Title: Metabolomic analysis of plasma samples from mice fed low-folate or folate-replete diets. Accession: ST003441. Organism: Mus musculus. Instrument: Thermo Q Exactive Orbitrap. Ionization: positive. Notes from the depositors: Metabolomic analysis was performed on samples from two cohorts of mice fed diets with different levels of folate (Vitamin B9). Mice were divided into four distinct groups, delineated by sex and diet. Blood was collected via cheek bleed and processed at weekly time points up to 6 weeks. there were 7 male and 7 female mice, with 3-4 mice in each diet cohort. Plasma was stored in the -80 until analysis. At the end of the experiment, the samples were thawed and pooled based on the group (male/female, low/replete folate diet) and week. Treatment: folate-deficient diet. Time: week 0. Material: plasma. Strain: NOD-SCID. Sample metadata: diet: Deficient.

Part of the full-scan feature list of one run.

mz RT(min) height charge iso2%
840.732 2.22 3.8e5 - -
621.564 2.22 2.7e5 - -
92.083 2.22 2.6e5 - -
769.590 2.22 2.0e5 - -
162.091 2.24 4.9e5 - -
237.196 2.24 2.5e5 - -
707.426 2.24 1.8e5 - -
836.075 2.26 5.3e5 - -
186.112 2.26 4.4e5 - -
329.005 2.26 3.0e5 - -
92.007 2.26 2.4e5 - -
190.086 2.26 2.2e5 - -
142.123 2.26 2.1e5 - -
178.090 2.26 2.0e5 - -
130.050 2.26 1.7e5 - -
212.149 2.28 9.7e5 - -
184.060 2.28 4.6e5 - -
764.520 2.28 2.7e5 - -
185.128 2.28 2.3e5 - -
887.562 2.28 2.2e5 - -
742.573 2.28 1.9e5 - -
182.129 2.28 1.8e5 - -
799.601 2.28 1.8e5 - -
730.536 2.28 1.6e5 - -
795.606 2.28 1.5e5 - -
248.213 2.28 1.4e5 - -
166.086 2.30 9.7e5 - -
176.128 2.30 7.6e5 - -
84.508 2.30 4.6e5 - -
168.065 2.30 3.2e5 - -
212.084 2.30 2.8e5 - -
829.752 2.30 2.8e5 - -
271.238 2.30 2.4e5 - -
635.157 2.30 1.8e5 - -
608.464 2.30 1.6e5 - -
204.123 2.30 1.5e5 - -
856.579 2.30 1.5e5 - -
86.727 2.30 1.1e5 - -
758.495 2.32 3.5e5 - -
836.544 2.32 2.4e5 - -
841.067 2.32 2.3e5 - -
251.139 2.32 2.1e5 - -
233.153 2.32 1.6e5 - -
580.433 2.32 1.3e5 - -
227.128 2.34 3.8e5 - -
106.065 2.34 3.0e5 - -
315.174 2.34 2.2e5 - -
164.084 2.34 1.6e5 - -
199.169 2.34 1.5e5 - -
126.066 2.34 1.4e5 - -
248.170 2.36 3.5e5 - -
180.102 2.36 2.1e5 - -
151.075 2.36 1.7e5 - -
172.097 2.38 6.9e5 - -
148.039 2.38 2.0e5 - -
370.354 2.38 1.8e5 - -
87.286 2.38 1.7e5 - -
165.091 2.38 1.5e5 - -
193.097 2.38 1.5e5 - -
249.185 2.38 1.3e5 - -
260.185 2.40 1.1e6 - -
215.978 2.40 4.5e5 - -
610.539 2.40 1.6e5 - -
237.123 2.40 1.4e5 - -
299.160 2.40 1.3e5 - -
92.082 2.40 1.0e5 - -
173.117 2.40 9.7e4 - -
124.043 2.42 4.7e5 - -
227.175 2.42 2.4e5 - -
319.126 2.42 2.1e5 - -
150.027 2.42 2.1e5 - -
804.404 2.42 1.2e5 - -
767.575 2.42 1.1e5 - -
88.021 2.44 3.4e5 - -
166.053 2.44 2.7e5 - -
212.103 2.44 2.1e5 - -
165.102 2.44 1.7e5 - -
135.117 2.44 1.6e5 - -
92.639 2.44 1.4e5 - -
214.180 2.44 9.6e4 - -
169.097 2.46 4.0e5 - -
84.508 2.46 3.7e5 - -
158.154 2.46 3.3e5 - -
212.084 2.46 3.2e5 - -
123.964 2.46 2.0e5 - -
840.398 2.46 1.7e5 - -
246.023 2.46 1.6e5 - -
121.084 2.46 1.4e5 - -
117.070 2.46 1.4e5 - -
124.076 2.46 1.3e5 - -
252.144 2.46 1.3e5 - -
224.041 2.48 6.1e5 - -
271.060 2.48 3.3e5 - -
184.097 2.48 2.0e5 - -
228.123 2.48 1.2e5 - -
214.107 2.48 1.0e5 - -
139.075 2.48 1.0e5 - -
78.174 2.48 9.1e4 - -
181.026 2.50 8.1e5 - -
261.189 2.50 1.8e5 - -
